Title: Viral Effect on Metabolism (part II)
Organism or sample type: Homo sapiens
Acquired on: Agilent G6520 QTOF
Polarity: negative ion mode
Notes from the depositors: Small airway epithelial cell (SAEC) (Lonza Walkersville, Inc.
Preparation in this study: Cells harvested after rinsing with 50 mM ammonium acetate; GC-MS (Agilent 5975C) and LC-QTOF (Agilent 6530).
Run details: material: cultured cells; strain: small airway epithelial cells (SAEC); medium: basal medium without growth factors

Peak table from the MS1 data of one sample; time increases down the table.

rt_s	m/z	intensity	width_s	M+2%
442	344.098	1.2e3	51	-
443	267.082	1.2e3	24	-
443	391.093	1.0e3	40	-
444	359.068	2.1e3	45	-
444	223.014	1.8e3	50	-
444	287.102	1.2e3	25	-
445	263.040	1.7e3	20	-
446	261.059	1.3e3	28	-
447	176.985	1.1e3	14	-
448	205.051	1.4e3	6	-
448	336.099	1.1e3	6	-
450	279.007	1.1e3	43	-
452	235.179	1.4e3	8	-
453	205.019	2.7e3	17	-
455	129.049	2.1e3	21	-
455	389.036	1.2e3	29	-
456	144.995	1.5e3	44	-
456	158.082	1.2e3	29	-
457	344.976	1.1e3	8	-
457	129.089	1.1e3	45	-
458	833.239	1.5e3	35	-
459	325.186	9.9e2	8	-
459	212.075	9.8e2	17	-
460	292.057	1.8e3	31	-
460	439.185	1.0e3	51	-
461	358.135	3.1e3	47	-
462	291.127	2.3e3	37	-
462	498.138	2.2e3	36	-
462	242.075	1.7e3	27	-
462	681.160	1.4e3	33	-
462	190.052	1.0e3	11	-
462	220.065	9.6e2	20	-
463	319.026	1.9e3	57	-
463	359.129	1.3e3	29	-
463	426.152	1.1e3	26	-
463	367.042	1.1e3	42	-
463	435.115	1.0e3	25	-
464	513.110	2.0e3	37	-
464	205.049	1.5e3	7	-
464	498.219	1.2e3	37	-
465	430.976	1.6e3	45	-
465	499.137	1.4e3	39	-
466	146.174	1.4e3	57	-
468	455.180	1.4e3	34	-
469	345.094	1.1e3	13	-
469	908.053	9.6e2	391	-
470	650.217	1.2e3	28	-
471	158.083	1.2e3	20	-
471	817.264	1.1e3	35	-
472	129.047	2.0e3	51	-
472	359.131	1.4e3	14	-
472	427.178	1.0e3	22	-
474	168.046	2.4e3	54	-
474	285.045	1.5e3	18	-
474	449.130	1.2e3	24	-
474	530.965	1.1e3	166	-
474	279.004	1.1e3	24	-
477	519.118	1.9e3	42	-
478	384.143	2.4e3	45	-
478	503.145	2.2e3	43	-
478	444.971	1.8e3	89	-
478	375.120	1.7e3	52	-
478	287.101	1.2e3	41	-
479	325.184	1.2e3	20	-
479	217.120	1.2e3	15	-
479	207.199	1.0e3	76	-
480	650.214	9.7e2	12	-
483	124.995	2.4e3	66	-
485	539.120	2.3e3	21	45
486	389.040	1.8e3	37	-
486	555.094	1.7e3	46	58
488	373.067	3.0e3	44	-
489	233.048	1.0e3	6	-
490	358.138	1.2e3	19	-
490	225.002	1.2e3	52	-
492	352.856	9.7e2	82	-
498	220.992	2.4e3	21	-
500	269.247	2.3e3	45	-
500	365.265	2.2e3	51	-
500	691.977	2.1e3	4	-
500	727.989	1.9e3	6	-
500	297.151	1.7e3	7	-
500	279.233	1.6e3	5	-
500	866.003	1.6e3	4	-
500	347.009	1.5e3	9	-
500	855.983	1.5e3	7	-
500	267.230	1.4e3	5	-
500	242.175	1.4e3	7	-
500	242.215	1.3e3	3	-
500	293.173	1.3e3	18	-
500	257.239	1.1e3	71	-
500	137.028	1.1e3	6	-
500	262.067	1.0e3	14	-
500	127.001	1.0e3	28	-
500	323.219	9.9e2	8	-
501	129.090	1.1e3	35	-
502	291.125	1.1e3	23	-
503	446.999	1.3e3	38	-
504	119.135	1.3e3	268	-
504	276.050	1.0e3	7	-
506	444.994	2.3e3	24	-
506	291.117	1.0e3	16	-
506	489.276	9.9e2	14	-
507	504.959	1.3e3	33	-
507	336.909	1.1e3	22	-
508	263.048	2.3e3	15	-
509	134.895	2.3e3	27	-
509	199.170	1.3e3	24	-
510	309.079	2.0e3	11	-
510	502.960	1.1e3	36	-
511	220.993	1.8e3	13	-
512	334.911	1.1e3	22	-
512	461.267	1.1e3	36	-
512	136.892	1.0e3	27	-
513	486.987	1.5e3	26	-
513	635.355	1.2e3	56	-
513	661.369	1.2e3	40	-
514	217.118	1.2e3	30	-
514	502.250	1.2e3	21	-
514	235.182	1.0e3	38	-
515	431.019	2.4e3	10	-
515	203.149	1.1e3	43	-
516	488.983	1.5e3	20	-
516	278.948	9.9e2	15	-
517	487.279	1.5e3	53	-
517	251.068	1.3e3	10	-
517	276.952	1.2e3	21	-
517	325.182	1.1e3	16	-
519	309.081	2.0e3	32	-
519	544.964	1.8e3	255	-
519	336.908	1.2e3	12	-
520	322.112	2.2e3	18	-
520	318.936	2.2e3	26	-
520	546.943	1.2e3	18	-
520	265.146	9.8e2	6	-
521	320.934	2.3e3	20	-
522	388.130	1.8e3	61	-
522	376.897	1.4e3	19	-
522	218.101	1.3e3	12	-
522	388.816	1.1e3	109	-
522	217.116	1.0e3	6	-
524	164.836	1.1e3	67	-
524	380.891	9.8e2	19	-
524	691.976	9.7e2	31	-
525	347.085	1.4e3	55	-
525	233.001	1.1e3	17	-
526	339.035	1.8e3	48	-
526	331.098	1.2e3	5	-
526	394.864	1.0e3	35	-
526	229.031	1.0e3	24	-
526	343.106	9.9e2	14	-
527	325.021	1.8e3	9	-
527	444.971	1.2e3	38	-
528	113.035	1.8e3	32	-
528	378.892	1.5e3	21	-
528	544.961	1.4e3	27	-
528	266.803	1.2e3	16	-
529	276.050	2.4e3	33	-
529	134.896	2.4e3	14	-
529	268.800	2.1e3	17	-
529	262.061	2.1e3	41	-
529	307.005	1.0e3	22	-
529	258.921	9.8e2	45	-
530	199.804	2.0e3	56	-
530	269.978	1.6e3	25	-
530	208.934	1.5e3	30	-
530	114.020	1.4e3	62	-
530	156.066	1.1e3	26	-
531	150.886	1.9e3	27	-
531	161.995	1.5e3	22	-
531	265.024	1.2e3	10	-
532	316.064	2.0e3	38	-
532	253.217	2.0e3	149	-
532	521.058	1.6e3	14	-
532	270.798	1.4e3	14	-
532	594.964	1.2e3	32	-
533	134.895	2.3e3	56	-
533	152.884	1.8e3	30	-
533	192.033	1.3e3	52	-
533	318.062	1.0e3	23	-
534	277.052	1.2e3	46	-
534	523.054	1.0e3	10	-
534	423.091	1.0e3	24	-
535	194.989	1.4e3	68	-
535	523.057	1.2e3	15	-
536	137.035	2.3e3	60	-
536	465.101	1.3e3	10	-
536	217.119	1.1e3	16	-
536	488.893	1.0e3	18	-
536	160.061	9.9e2	54	-
537	463.101	2.8e3	14	-
537	486.896	1.4e3	19	-
537	430.961	1.3e3	10	-
537	484.897	1.1e3	19	-
537	544.856	9.8e2	5	-
538	271.155	1.0e3	34	-
538	530.882	9.6e2	12	-
539	428.940	2.0e3	21	-
539	199.170	1.3e3	146	-
539	472.239	1.0e3	10	-
